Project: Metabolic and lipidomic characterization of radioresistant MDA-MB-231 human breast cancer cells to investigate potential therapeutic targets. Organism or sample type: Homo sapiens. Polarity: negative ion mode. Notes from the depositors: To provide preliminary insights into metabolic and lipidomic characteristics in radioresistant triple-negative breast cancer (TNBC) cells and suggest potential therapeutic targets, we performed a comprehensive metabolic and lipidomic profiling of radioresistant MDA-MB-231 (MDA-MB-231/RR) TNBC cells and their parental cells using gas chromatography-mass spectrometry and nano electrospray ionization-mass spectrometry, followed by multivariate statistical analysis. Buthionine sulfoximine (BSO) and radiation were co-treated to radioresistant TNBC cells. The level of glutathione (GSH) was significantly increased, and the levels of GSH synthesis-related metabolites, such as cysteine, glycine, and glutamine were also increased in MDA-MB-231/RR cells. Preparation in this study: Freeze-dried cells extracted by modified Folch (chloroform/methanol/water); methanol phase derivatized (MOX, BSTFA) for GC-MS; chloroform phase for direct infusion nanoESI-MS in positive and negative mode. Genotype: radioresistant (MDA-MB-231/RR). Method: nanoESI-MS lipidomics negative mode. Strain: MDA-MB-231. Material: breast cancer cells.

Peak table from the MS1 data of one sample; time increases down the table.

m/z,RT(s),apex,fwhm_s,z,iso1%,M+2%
639.9,13,3.6e3,7,-,-,-
509.4,13,3.5e3,3,-,-,-
888.5,13,3.5e3,5,-,-,-
606.0,13,3.4e3,8,-,-,-
764.4,13,2.6e3,6,-,-,-
1057.4,13,2.5e3,1,-,-,-
758.2,13,6.0e3,8,-,-,-
560.1,13,4.7e3,9,-,-,-
568.2,13,4.6e3,7,1,53,-
581.3,13,4.3e3,6,-,-,-
580.9,13,3.8e3,9,-,-,-
813.4,13,2.5e3,1,1,57,-
511.2,13,3.8e3,2,-,-,-
1062.8,13,3.7e3,11,-,-,-
1068.8,13,3.1e3,4,1,74,-
776.6,13,3.0e3,4,-,-,-
624.2,13,2.6e3,7,-,-,-
835.0,13,2.5e3,1,-,-,-
538.1,13,5.6e3,10,-,-,-
784.0,13,5.1e3,9,-,-,-
606.4,13,5.0e3,4,-,-,-
593.1,13,3.5e3,12,-,-,-
1067.4,13,3.2e3,5,-,-,-
1062.3,13,3.2e3,9,1,72,-
589.4,13,3.0e3,3,-,-,-
608.4,13,6.6e3,4,-,-,-
599.9,13,3.6e3,8,-,-,-
772.4,13,3.0e3,4,-,-,-
864.5,13,2.8e3,5,-,-,-
629.4,13,2.5e3,1,-,-,-
1062.0,13,3.6e3,4,-,-,-
883.5,13,3.2e3,8,-,-,-
1087.3,13,3.1e3,7,-,-,-
845.5,13,2.6e3,3,-,-,-
507.1,13,2.5e3,9,-,-,-
612.7,13,6.6e3,10,-,-,-
748.6,13,5.8e3,3,-,-,-
607.7,13,5.2e3,3,-,-,-
748.4,13,4.6e3,1,-,-,-
549.1,13,4.1e3,7,-,-,-
775.6,13,4.0e3,5,-,-,-
552.2,13,3.9e3,4,-,-,-
1064.6,13,3.6e3,11,-,-,-
617.1,13,3.6e3,5,-,-,-
624.0,13,3.0e3,12,-,-,-
512.1,13,2.6e3,7,-,-,-
789.2,14,6.3e3,11,1,80,-
722.6,14,4.3e3,7,1,57,-
588.5,14,3.7e3,4,-,-,-
579.2,14,3.6e3,8,-,-,-
642.0,14,3.2e3,7,-,-,-
641.0,14,3.0e3,6,-,-,-
766.8,14,2.9e3,2,-,-,-
865.6,14,2.8e3,8,-,-,-
1059.5,14,2.8e3,5,-,-,-
838.3,14,2.7e3,3,-,-,-
863.6,14,4.9e3,1,-,-,-
766.5,14,4.0e3,7,-,-,-
719.7,14,3.1e3,2,-,-,-
771.6,14,2.7e3,3,1,75,-
747.2,14,5.4e3,1,-,-,-
576.1,14,4.5e3,9,-,-,-
508.7,14,3.7e3,2,-,-,-
567.8,14,3.6e3,1,-,-,-
746.5,14,2.9e3,4,-,-,-
1086.3,14,2.9e3,8,-,-,-
1088.5,14,2.7e3,4,-,-,-
582.2,14,5.7e3,7,-,-,-
721.5,14,3.0e3,5,-,-,-
510.6,14,2.9e3,1,-,-,-
619.0,14,2.9e3,3,-,-,-
1028.6,14,2.7e3,1,-,-,-
835.1,14,2.6e3,4,-,-,-
560.6,14,4.9e3,1,-,-,-
819.3,14,4.0e3,3,-,-,-
1038.5,14,3.3e3,6,-,-,-
861.7,14,3.1e3,4,-,-,-
635.8,14,2.9e3,6,-,-,-
534.5,14,6.2e3,1,-,-,-
630.3,14,4.3e3,8,-,-,-
615.3,14,4.0e3,12,-,-,-
630.8,14,3.9e3,3,-,-,-
615.5,14,3.7e3,3,-,-,-
656.1,14,2.9e3,3,-,-,-
579.4,14,2.8e3,2,-,-,-
583.4,14,6.1e3,2,-,-,-
558.4,14,5.7e3,4,-,-,-
761.3,14,5.3e3,7,-,-,-
511.0,14,5.3e3,6,1,49,-
887.7,14,5.2e3,1,-,-,-
567.3,14,4.8e3,8,-,-,-
832.4,14,4.5e3,12,-,-,-
774.6,14,3.4e3,6,-,-,-
533.1,14,3.4e3,7,-,-,-
508.3,14,2.9e3,7,-,-,-
716.6,14,2.6e3,9,-,-,-
626.5,14,2.6e3,2,-,-,-
866.6,14,2.6e3,3,-,-,-
593.7,15,5.9e3,2,-,-,-
758.1,15,5.4e3,12,-,-,-
805.9,15,3.9e3,4,-,-,-
1012.7,15,3.1e3,1,-,-,-
575.8,15,3.5e3,3,-,-,-
1063.8,15,3.4e3,2,-,-,-
764.4,15,3.2e3,7,-,-,-
792.5,15,3.1e3,9,-,-,-
637.2,15,2.7e3,6,-,-,-
889.6,15,2.6e3,11,-,-,-
642.2,15,2.6e3,3,-,-,-
1036.4,15,3.6e3,1,-,-,-
762.4,15,3.3e3,8,1,47,-
1086.7,15,3.1e3,3,-,-,-
775.6,15,3.1e3,6,-,-,-
767.6,15,2.5e3,4,-,-,-
748.5,15,6.0e3,1,-,-,-
886.6,15,5.1e3,3,-,-,-
630.8,15,5.0e3,5,-,-,-
760.9,15,5.0e3,4,-,-,-
776.5,15,4.1e3,8,-,-,-
1014.5,15,3.7e3,3,-,-,-
643.1,15,3.4e3,1,-,-,-
1090.1,15,2.8e3,3,-,-,-
1114.6,15,2.7e3,1,-,-,-
842.4,15,2.5e3,2,-,-,-
808.5,15,5.8e3,5,-,-,-
556.7,15,4.6e3,1,-,-,-
863.6,15,4.5e3,4,1,71,-
873.5,15,3.3e3,3,-,-,-
1063.5,15,3.0e3,10,-,-,-
793.5,15,2.9e3,3,1,60,-
778.6,15,2.8e3,9,-,-,-
659.1,15,2.7e3,4,-,-,-
560.7,15,5.5e3,4,-,-,-
718.6,15,5.5e3,5,1,71,-
577.5,15,3.4e3,2,-,-,-
1068.0,15,3.3e3,3,-,-,-
641.0,15,2.7e3,10,-,-,-
638.3,15,2.6e3,3,-,-,-
511.8,15,2.5e3,2,-,-,-
886.6,15,5.7e3,2,-,-,-
581.1,15,3.5e3,10,-,-,-
1042.5,15,2.7e3,9,-,-,-
599.6,15,2.5e3,2,-,-,-
534.1,15,3.6e3,3,-,-,-
1040.6,15,3.5e3,12,1,93,-
773.6,15,2.9e3,4,-,-,-
575.4,15,2.7e3,5,-,-,-
1060.0,15,2.6e3,6,-,-,-
636.0,15,2.5e3,13,-,-,-
592.1,16,5.1e3,6,-,-,-
758.1,16,4.5e3,2,-,-,-
784.8,16,4.4e3,3,-,-,-
579.5,16,3.8e3,5,-,-,-
634.0,16,3.5e3,16,-,-,-
614.0,16,4.8e3,7,-,-,-
597.4,16,4.3e3,17,-,-,-
783.3,16,3.0e3,4,-,-,-
1088.1,16,2.9e3,41,-,-,-
745.5,16,2.9e3,6,-,-,-
617.7,16,2.8e3,8,-,-,-
552.4,16,2.8e3,5,-,-,-
773.7,16,2.6e3,3,-,-,-
583.3,16,6.3e3,2,-,-,-
616.0,16,6.1e3,9,-,-,-
557.0,16,5.8e3,6,-,-,-
558.0,16,4.9e3,3,-,-,-
819.5,16,4.6e3,9,-,-,-
1066.7,16,4.5e3,5,-,-,-
888.6,16,3.8e3,5,-,-,-
634.6,16,2.8e3,5,-,-,-
1060.9,16,2.6e3,3,-,-,-
569.3,16,2.6e3,3,-,-,-
624.4,16,2.5e3,1,-,-,-
588.1,16,6.3e3,6,-,-,-
612.9,16,5.9e3,10,-,-,-
596.7,16,4.4e3,3,-,-,-
833.8,16,4.0e3,11,-,-,-
719.5,16,3.6e3,4,-,-,-
861.5,16,3.3e3,6,-,-,-
540.1,16,3.2e3,8,-,-,-
1086.5,16,3.1e3,4,-,-,-
1062.4,16,2.8e3,2,-,-,-
639.6,16,2.6e3,11,-,-,-
1039.1,16,2.5e3,3,-,-,-
538.2,16,5.9e3,14,-,-,-
792.6,16,2.5e3,1,-,-,-
551.2,16,4.1e3,8,-,-,-
751.5,16,3.2e3,8,-,-,-
831.7,16,3.5e3,6,-,-,-
617.3,16,3.5e3,2,-,-,-
1060.3,16,2.8e3,17,-,-,-
718.8,16,4.9e3,1,-,-,-
833.8,16,3.9e3,8,-,-,-
640.8,16,2.8e3,4,-,-,-
783.1,16,2.5e3,7,-,-,-
606.3,17,5.8e3,4,-,-,-
835.5,17,4.8e3,9,-,-,-
550.1,17,4.2e3,5,-,-,-
1067.6,17,3.8e3,4,-,-,-
806.4,17,3.8e3,1,-,-,-
632.6,17,3.5e3,2,-,-,-
693.5,17,3.2e3,11,-,-,-
666.3,17,3.0e3,3,-,-,-
1113.6,17,2.8e3,2,-,-,-
551.5,17,2.8e3,3,-,-,-
601.3,17,2.7e3,2,-,-,-
1056.1,17,2.5e3,3,-,-,-
550.1,17,4.5e3,6,-,-,-
549.4,17,3.3e3,3,-,-,-
811.2,17,3.1e3,7,-,-,-
762.7,17,2.6e3,3,1,78,-
808.7,17,6.2e3,7,1,60,-
748.5,17,5.7e3,4,1,59,-
508.7,17,3.7e3,3,-,-,-
750.6,17,3.7e3,6,-,-,-
579.2,17,3.6e3,8,-,-,-
510.0,17,3.1e3,14,-,-,-
637.9,17,2.6e3,4,-,-,-
536.4,17,6.0e3,1,-,-,-
774.6,17,4.0e3,5,-,-,-
615.2,17,3.9e3,9,-,-,-
836.6,17,3.1e3,6,-,-,-
626.1,17,3.1e3,9,-,-,-
639.1,17,2.8e3,3,-,-,-
507.3,17,2.6e3,4,-,-,-
1012.4,17,2.6e3,5,1,83,-
758.2,17,4.8e3,11,-,-,-
776.3,17,2.8e3,4,-,-,-
641.8,17,2.7e3,4,-,-,-
1058.3,17,2.6e3,4,-,-,-
609.6,17,4.0e3,2,-,-,-
811.0,17,2.8e3,7,-,-,-
614.1,17,5.3e3,5,-,-,-
578.1,17,6.5e3,13,-,-,-
556.8,17,6.0e3,4,-,-,-
887.6,17,5.9e3,6,-,-,-
614.4,17,3.8e3,2,-,-,-
883.6,17,3.4e3,8,-,-,-
832.2,17,3.1e3,20,-,-,-
811.4,17,2.6e3,9,-,-,-
718.5,18,5.3e3,6,-,-,-
597.6,18,3.1e3,2,-,-,-
640.1,18,2.8e3,5,-,-,-
886.4,18,5.2e3,1,-,-,-
719.6,18,4.3e3,5,-,-,-
591.4,18,3.7e3,6,-,-,-
598.0,18,3.5e3,16,-,-,-
831.2,18,3.0e3,2,-,-,-
1039.0,18,2.7e3,2,-,-,-
838.6,18,2.6e3,3,-,-,-
578.3,18,6.2e3,6,-,-,-
557.0,18,5.7e3,17,-,-,-
595.6,18,3.9e3,5,-,-,-
558.0,18,3.8e3,9,-,-,-
1089.5,18,3.1e3,4,-,-,-
638.1,18,2.7e3,8,-,-,-
868.5,18,2.5e3,1,-,-,-
587.5,18,6.5e3,1,-,-,-
577.7,18,5.2e3,3,-,-,-
1068.5,18,3.4e3,2,-,-,-
1060.5,18,3.3e3,3,-,-,-
1069.9,18,2.6e3,5,-,-,-
554.9,18,2.6e3,6,-,-,-
611.3,18,5.7e3,2,-,-,-
615.8,18,5.1e3,1,-,-,-
509.1,18,5.0e3,10,-,-,-
633.1,18,4.6e3,9,-,-,-
809.8,18,4.5e3,10,-,-,-
750.6,18,4.3e3,4,-,-,-
634.9,18,3.4e3,6,-,-,-
774.5,18,3.3e3,5,-,-,-
1012.6,18,3.2e3,4,-,-,-
832.0,18,3.0e3,12,-,-,-
550.7,18,2.7e3,6,-,-,-
1061.0,18,2.6e3,14,-,-,-
511.1,18,4.6e3,7,-,-,-
810.0,18,3.9e3,4,-,-,-
721.5,18,3.4e3,6,-,-,-
1040.3,18,3.3e3,6,-,-,-
776.6,18,3.2e3,5,-,-,-
749.5,18,3.1e3,5,-,-,-
532.7,18,2.8e3,3,-,-,-
790.4,18,5.9e3,3,-,-,-
539.2,18,5.0e3,3,-,-,-
761.9,18,3.9e3,4,-,-,-
722.7,18,3.7e3,1,1,58,-
589.4,18,3.0e3,3,-,-,-
1088.7,18,2.7e3,5,-,-,-
666.4,18,2.6e3,2,-,-,-
535.7,18,5.8e3,2,-,-,-
591.0,18,4.8e3,3,-,-,-
632.6,18,4.0e3,8,-,-,-
861.6,18,3.7e3,3,1,52,-
640.1,18,3.5e3,10,-,-,-
746.5,18,2.7e3,6,-,-,-
568.1,19,4.9e3,10,-,-,-
559.9,19,4.8e3,3,-,-,-
607.5,19,4.7e3,3,-,-,-
534.2,19,4.6e3,2,-,-,-
758.4,19,3.9e3,3,-,-,-
764.4,19,3.3e3,8,-,-,-
642.1,19,2.8e3,3,-,-,-
560.2,19,4.7e3,2,-,-,-
631.0,19,4.2e3,9,-,-,-
630.4,19,3.9e3,3,-,-,-
600.1,19,3.5e3,7,-,-,-
551.2,19,3.4e3,3,-,-,-
792.4,19,2.8e3,4,-,-,-
598.5,19,2.7e3,3,-,-,-
1096.6,19,2.6e3,3,-,-,-
863.6,19,4.4e3,8,1,50,-
599.7,19,3.7e3,14,-,-,-
593.1,19,3.6e3,7,-,-,-
744.5,19,3.0e3,6,-,-,-
744.6,19,2.9e3,5,-,-,-
508.1,19,2.8e3,7,-,-,-
1014.6,19,2.8e3,7,-,-,-
816.4,19,2.7e3,12,-,-,-
767.6,19,2.6e3,3,-,-,-
818.4,19,5.4e3,4,-,-,-
592.2,19,5.2e3,7,-,-,-
568.3,19,4.4e3,1,1,41,-
1058.5,19,2.8e3,4,-,-,-
622.3,19,2.8e3,4,-,-,-
558.5,19,6.0e3,4,-,-,-
636.8,19,3.3e3,2,-,-,-
599.5,19,3.3e3,6,-,-,-
1038.3,19,2.6e3,2,-,-,-
576.1,19,4.8e3,10,-,-,-
617.0,19,3.6e3,7,-,-,-
861.6,19,3.2e3,4,-,-,-
1037.7,19,3.1e3,2,-,-,-
1084.4,19,2.7e3,1,-,-,-
834.5,20,4.3e3,10,1,79,-
865.4,20,3.2e3,2,-,-,-
791.5,20,2.7e3,4,-,-,-
816.4,20,2.6e3,1,-,-,-
583.6,20,6.6e3,4,-,-,-
805.4,20,4.2e3,6,-,-,-
766.6,20,3.5e3,5,-,-,-
550.9,20,3.1e3,1,-,-,-
844.5,20,3.1e3,4,-,-,-
659.3,20,2.9e3,5,-,-,-
791.4,20,2.9e3,9,-,-,-
837.5,20,2.8e3,19,-,-,-
818.4,20,5.7e3,6,-,-,-
596.3,20,5.6e3,6,-,-,-
747.2,20,5.1e3,1,-,-,-
1061.8,20,3.1e3,5,1,102,-
1086.8,20,2.8e3,1,1,95,-
886.6,20,5.9e3,4,-,-,-
810.5,20,3.8e3,4,-,-,-
549.2,20,3.7e3,8,-,-,-
510.2,20,3.0e3,8,-,-,-
633.8,20,2.7e3,6,-,-,-
1037.1,20,2.5e3,4,-,-,-
567.1,20,6.0e3,2,-,-,-
597.4,20,4.0e3,2,-,-,-
639.8,20,3.6e3,5,-,-,-
693.5,20,2.9e3,2,-,-,-
578.4,20,4.3e3,1,-,-,-
551.4,20,3.5e3,2,-,-,-
641.2,20,3.1e3,5,-,-,-
838.4,20,2.5e3,7,-,-,-
807.4,20,6.6e3,1,-,-,-
591.1,20,4.7e3,6,-,-,-
539.3,20,4.4e3,1,1,49,-
534.1,20,4.1e3,6,-,-,-
1067.3,20,3.6e3,14,-,-,-
1063.0,20,3.2e3,5,-,-,-
746.4,20,2.7e3,7,-,-,-
1069.6,20,2.7e3,8,1,75,-
1084.5,20,2.7e3,5,-,-,-
606.5,20,4.8e3,2,-,-,-
630.1,20,4.2e3,4,-,-,-
509.3,20,3.8e3,1,-,-,-
721.5,20,3.7e3,4,-,-,-
1086.6,20,3.1e3,5,1,79,-
716.6,20,2.8e3,2,-,-,-
864.6,20,2.8e3,10,-,-,-
745.5,20,2.8e3,1,-,-,-
784.6,21,5.3e3,6,-,-,-
556.8,21,5.1e3,6,-,-,-
577.8,21,5.0e3,3,-,-,-
774.5,21,3.2e3,3,-,-,-
1088.9,21,3.0e3,5,-,-,-
1060.2,21,2.9e3,7,-,-,-
1040.1,21,2.8e3,7,-,-,-
820.5,21,2.7e3,6,-,-,-
1077.4,21,2.7e3,3,-,-,-
624.3,21,2.6e3,3,-,-,-
511.9,21,2.6e3,3,-,-,-
588.0,21,6.4e3,7,-,-,-
759.7,21,6.3e3,4,-,-,-
748.6,21,6.1e3,3,-,-,-
539.0,21,6.0e3,4,-,-,-
567.1,21,5.4e3,5,-,-,-
818.6,21,4.0e3,2,-,-,-
1067.1,21,3.7e3,7,-,-,-
637.3,21,3.3e3,1,-,-,-
